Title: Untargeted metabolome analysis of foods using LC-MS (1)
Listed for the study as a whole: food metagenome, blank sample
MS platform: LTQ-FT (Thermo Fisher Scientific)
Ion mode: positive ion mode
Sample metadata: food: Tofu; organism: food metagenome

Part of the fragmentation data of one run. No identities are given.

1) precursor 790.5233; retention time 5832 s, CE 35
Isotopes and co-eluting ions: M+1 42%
491.4847 [9]; 492.4308 [5]; 531.5392 [5]; 614.4859 [18]; 615.5257 [17]; 632.3264 [61]; 633.3428 [45]; 654.6445 [34]; 655.5770 [37]; 672.4738 [11]; 673.4126 [24]; 736.9443 [11]; 737.5629 [12]; 754.5217 [31]; 755.4618 [91]; 772.4939 [53]; 773.4127 [100]; 774.4520 [5]

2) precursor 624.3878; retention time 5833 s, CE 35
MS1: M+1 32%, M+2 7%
483.4744 [100]; 549.4730 [1]; 575.5861 [2]; 593.6634 [1]; 605.4066 [2]

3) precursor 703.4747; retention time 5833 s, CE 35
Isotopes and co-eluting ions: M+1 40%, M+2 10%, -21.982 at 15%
317.2277 [68]; 318.1509 [16]; 335.4031 [82]; 353.4370 [78]; 354.3280 [18]; 373.1695 [79]; 391.4553 [58]; 409.3871 [100]; 410.2775 [22]; 545.5539 [45]; 546.5665 [40]; 563.6412 [19]; 589.5116 [41]; 603.5403 [79]; 604.5952 [13]; 637.3970 [11]; 685.7692 [57]; 686.5068 [50]

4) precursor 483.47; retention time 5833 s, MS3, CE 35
143.1663 [3]; 152.9910 [2]; 171.0252 [44]; 188.9850 [2]; 227.1846 [100]; 238.8519 [5]; 244.0451 [3]

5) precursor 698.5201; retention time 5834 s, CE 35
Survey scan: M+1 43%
349.2145 [33]; 443.2871 [11]; 486.7314 [20]; 511.5052 [18]; 521.3013 [10]; 523.6188 [22]; 545.4075 [50]; 553.4429 [11]; 585.2578 [10]; 613.2785 [25]; 627.5345 [15]; 638.4624 [11]; 645.4785 [23]; 663.3598 [100]; 667.3997 [14]; 679.4529 [25]; 680.2072 [11]; 680.9862 [23]

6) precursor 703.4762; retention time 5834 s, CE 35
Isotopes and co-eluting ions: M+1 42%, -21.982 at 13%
317.2529 [49]; 335.2255 [63]; 353.3666 [93]; 373.1984 [50]; 391.3464 [54]; 407.4301 [33]; 409.4448 [72]; 410.3211 [23]; 503.3052 [28]; 545.4774 [56]; 546.4470 [25]; 563.7241 [27]; 603.4568 [100]; 604.5325 [28]; 616.6513 [54]; 685.4301 [82]; 686.1346 [27]; 686.7693 [33]

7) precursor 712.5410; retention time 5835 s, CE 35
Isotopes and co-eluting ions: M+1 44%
351.2002 [7]; 505.3432 [42]; 521.4335 [8]; 523.2003 [11]; 527.5488 [5]; 531.5646 [4]; 545.4725 [100]; 563.4489 [11]; 597.9724 [5]; 609.5439 [4]; 626.6310 [5]; 627.4371 [51]; 645.3789 [34]; 659.3301 [11]; 663.5048 [4]; 677.3094 [9]; 694.0840 [4]; 694.8011 [6]

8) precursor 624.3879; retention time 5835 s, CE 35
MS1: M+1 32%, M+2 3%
483.5031 [100]; 605.8733 [1]

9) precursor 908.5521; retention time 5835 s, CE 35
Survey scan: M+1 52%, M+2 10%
308.9707 [2]; 329.2354 [9]; 373.4210 [6]; 375.1101 [3]; 477.1894 [10]; 595.1631 [3]; 637.3057 [3]; 639.2486 [2]; 655.2632 [4]; 681.3778 [2]; 683.4166 [4]; 697.0073 [3]; 747.7509 [2]; 787.1884 [53]; 787.8393 [8]; 847.4243 [3]; 872.5156 [4]; 891.3289 [100]

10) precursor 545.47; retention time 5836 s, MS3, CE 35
174.9583 [30]; 197.3528 [6]; 231.2181 [11]; 233.4994 [27]; 240.9679 [13]; 269.3878 [8]; 277.1922 [68]; 295.4484 [9]; 301.2952 [20]; 351.4107 [8]; 453.7471 [9]; 473.6487 [21]; 489.5252 [100]; 499.4788 [6]; 501.5406 [19]; 509.4653 [5]; 517.5967 [14]; 527.3203 [21]

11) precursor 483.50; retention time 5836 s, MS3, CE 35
153.0074 [4]; 171.0005 [38]; 227.1902 [100]; 239.2417 [7]; 245.3775 [1]

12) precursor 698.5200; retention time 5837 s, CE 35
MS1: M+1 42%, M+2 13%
351.3040 [35]; 401.3331 [15]; 443.3752 [24]; 489.4627 [19]; 491.3788 [33]; 511.2621 [64]; 545.4210 [100]; 563.3078 [29]; 568.4785 [17]; 627.4965 [19]; 630.6557 [24]; 644.6147 [17]; 645.5995 [39]; 660.4214 [27]; 662.3365 [32]; 663.5009 [77]; 680.0709 [37]; 681.1840 [32]

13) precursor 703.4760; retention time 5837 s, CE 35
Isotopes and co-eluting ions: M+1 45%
309.0059 [14]; 317.2581 [51]; 335.3329 [25]; 353.3383 [68]; 373.3372 [38]; 374.3831 [12]; 391.4572 [36]; 409.3618 [100]; 545.5157 [62]; 546.4968 [12]; 577.8051 [11]; 589.5070 [20]; 590.6524 [11]; 602.7222 [18]; 603.5384 [42]; 604.4648 [16]; 685.3880 [59]; 686.4251 [10]

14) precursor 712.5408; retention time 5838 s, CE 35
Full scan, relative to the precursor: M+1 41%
259.3198 [4]; 351.4045 [13]; 505.4744 [52]; 521.2609 [5]; 522.9774 [6]; 527.5892 [8]; 545.4824 [100]; 547.4337 [4]; 562.9122 [7]; 563.5977 [11]; 577.5917 [6]; 627.5468 [53]; 645.4207 [42]; 662.7806 [4]; 663.4126 [6]; 677.0043 [5]; 677.7368 [7]; 695.1079 [4]

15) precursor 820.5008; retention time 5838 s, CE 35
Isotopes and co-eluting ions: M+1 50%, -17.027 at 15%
265.1535 [2]; 311.2590 [3]; 329.2246 [6]; 415.4908 [2]; 444.3181 [1]; 463.2964 [1]; 477.3074 [8]; 479.3480 [1]; 520.8740 [1]; 549.6079 [2]; 567.2759 [4]; 595.2825 [7]; 655.2330 [2]; 662.6440 [2]; 699.3383 [63]; 755.2558 [2]; 759.4933 [4]; 803.2911 [100]

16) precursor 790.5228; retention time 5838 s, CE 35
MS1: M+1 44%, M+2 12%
491.6812 [4]; 531.3088 [4]; 532.3594 [5]; 614.4717 [20]; 615.5040 [14]; 632.3771 [47]; 633.2886 [48]; 654.4620 [22]; 655.3350 [36]; 672.4254 [12]; 673.3659 [23]; 691.7830 [4]; 737.5406 [6]; 754.4451 [23]; 755.4076 [90]; 772.4417 [26]; 773.4216 [100]; 774.2535 [4]

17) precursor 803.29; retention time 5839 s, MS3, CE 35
265.0536 [11]; 309.1920 [5]; 329.5033 [10]; 419.0619 [10]; 431.7201 [5]; 477.4868 [8]; 478.5322 [10]; 505.4846 [5]; 507.1804 [8]; 521.2424 [6]; 549.1174 [9]; 567.3616 [11]; 595.2906 [32]; 611.3516 [11]; 671.1491 [9]; 697.2330 [11]; 699.3926 [100]; 785.4234 [10]

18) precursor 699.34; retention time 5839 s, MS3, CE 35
225.1612 [3]; 269.2361 [14]; 294.8388 [4]; 295.4827 [5]; 327.2075 [4]; 373.2260 [28]; 401.3610 [12]; 417.3278 [12]; 419.3698 [15]; 445.0435 [10]; 463.4896 [15]; 489.3206 [12]; 491.2610 [11]; 567.3826 [18]; 595.4225 [100]; 611.3011 [10]; 655.4489 [8]; 681.4074 [4]

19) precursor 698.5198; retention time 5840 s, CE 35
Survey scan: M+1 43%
405.4653 [29]; 449.4351 [19]; 517.6226 [32]; 545.5320 [100]; 547.3976 [21]; 561.5864 [20]; 563.2918 [37]; 600.8395 [24]; 613.1629 [37]; 627.2776 [20]; 645.2026 [60]; 645.8348 [23]; 661.4855 [17]; 662.6829 [20]; 663.3900 [87]; 666.4501 [23]; 679.4225 [50]; 681.6102 [24]

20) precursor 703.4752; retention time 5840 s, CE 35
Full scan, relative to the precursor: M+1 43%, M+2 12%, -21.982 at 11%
317.2831 [50]; 335.2915 [35]; 353.3240 [79]; 373.3421 [37]; 391.3970 [39]; 409.3177 [100]; 503.3573 [9]; 545.5120 [64]; 546.4836 [10]; 562.8545 [9]; 589.2968 [32]; 602.4427 [17]; 603.5641 [75]; 604.3920 [11]; 616.6025 [8]; 684.5753 [10]; 685.4197 [91]; 686.3244 [15]

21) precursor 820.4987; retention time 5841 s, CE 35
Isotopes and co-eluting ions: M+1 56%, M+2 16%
251.1958 [2]; 311.1793 [2]; 313.1127 [2]; 329.2765 [5]; 373.1160 [2]; 417.2413 [2]; 477.3134 [6]; 507.2081 [3]; 521.0599 [5]; 567.4118 [5]; 595.2385 [7]; 611.2076 [3]; 655.2527 [3]; 698.6923 [3]; 699.4066 [65]; 759.1854 [2]; 785.2666 [3]; 803.2526 [100]

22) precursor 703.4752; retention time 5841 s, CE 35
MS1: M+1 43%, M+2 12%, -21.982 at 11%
317.2016 [55]; 318.1779 [19]; 353.3181 [87]; 354.3873 [16]; 373.3727 [23]; 374.3669 [13]; 391.3838 [85]; 392.4803 [23]; 409.3913 [100]; 410.3172 [28]; 545.4774 [89]; 546.4760 [19]; 578.2371 [10]; 589.5308 [42]; 603.5027 [42]; 604.4548 [23]; 685.5911 [35]; 686.5268 [56]

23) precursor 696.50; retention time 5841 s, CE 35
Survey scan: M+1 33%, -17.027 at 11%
227.2765 [5]; 272.2496 [8]; 375.2407 [5]; 423.4034 [15]; 501.2487 [7]; 515.5240 [9]; 525.2977 [5]; 545.4575 [9]; 563.6353 [4]; 639.7592 [5]; 643.2714 [5]; 647.7487 [6]; 653.2816 [11]; 661.3541 [23]; 665.2225 [100]; 677.6455 [5]; 678.7895 [12]; 679.6238 [9]

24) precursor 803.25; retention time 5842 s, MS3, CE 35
268.9707 [2]; 329.1945 [6]; 344.3511 [2]; 353.4377 [3]; 374.7936 [6]; 400.8840 [8]; 417.0887 [7]; 442.2937 [2]; 463.3053 [5]; 549.2903 [3]; 592.9874 [3]; 595.2094 [9]; 611.4631 [15]; 640.7338 [6]; 688.7541 [3]; 699.2199 [100]; 741.3904 [9]; 784.8631 [4]

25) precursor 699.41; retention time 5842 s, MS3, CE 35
277.3825 [100]; 595.3328 [41]

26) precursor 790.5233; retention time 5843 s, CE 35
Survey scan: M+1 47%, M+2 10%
397.1588 [4]; 419.5090 [3]; 491.4980 [5]; 531.3016 [3]; 595.7162 [2]; 614.4752 [22]; 626.3641 [3]; 631.6890 [44]; 632.4631 [45]; 654.0656 [17]; 654.7337 [41]; 672.3014 [14]; 729.5239 [3]; 736.2531 [6]; 747.2079 [2]; 754.3942 [80]; 772.5246 [100]; 773.5497 [7]

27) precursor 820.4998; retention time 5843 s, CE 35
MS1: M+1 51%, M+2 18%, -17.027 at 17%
251.0449 [1]; 313.2269 [3]; 329.2232 [7]; 397.2847 [2]; 415.3215 [2]; 463.2321 [4]; 477.4014 [3]; 520.8983 [2]; 523.3081 [2]; 551.2913 [2]; 567.2173 [3]; 595.2237 [4]; 611.4323 [3]; 653.1907 [2]; 655.1451 [3]; 699.3091 [63]; 715.1484 [4]; 803.2581 [100]

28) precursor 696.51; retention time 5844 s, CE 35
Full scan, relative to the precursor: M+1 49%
271.0163 [14]; 402.1476 [7]; 488.2061 [8]; 503.8240 [16]; 516.4123 [11]; 533.5876 [11]; 543.4515 [42]; 583.6371 [7]; 610.8379 [8]; 625.4150 [11]; 629.4730 [8]; 643.5579 [21]; 652.2453 [7]; 660.7563 [12]; 661.3765 [15]; 664.4755 [100]; 665.4745 [83]; 678.5136 [11]

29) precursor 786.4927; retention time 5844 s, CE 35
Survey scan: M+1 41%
277.1494 [3]; 351.3175 [5]; 505.5129 [9]; 545.3491 [6]; 609.5767 [7]; 627.5880 [27]; 628.5498 [10]; 644.5600 [2]; 645.5537 [13]; 646.3284 [2]; 654.4924 [3]; 668.5524 [100]; 686.6234 [2]; 725.4365 [8]; 729.3128 [2]; 750.5258 [37]; 767.8987 [13]; 768.5451 [60]

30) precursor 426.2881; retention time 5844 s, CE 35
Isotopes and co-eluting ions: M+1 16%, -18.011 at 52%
207.2369 [16]; 210.9621 [18]; 250.0918 [13]; 268.7732 [13]; 272.1296 [15]; 304.2513 [17]; 313.2930 [17]; 338.7541 [14]; 354.2958 [12]; 355.6684 [11]; 359.3978 [18]; 390.0989 [30]; 391.2932 [37]; 395.2813 [12]; 396.4516 [33]; 398.2548 [13]; 407.8333 [81]; 408.4620 [100]
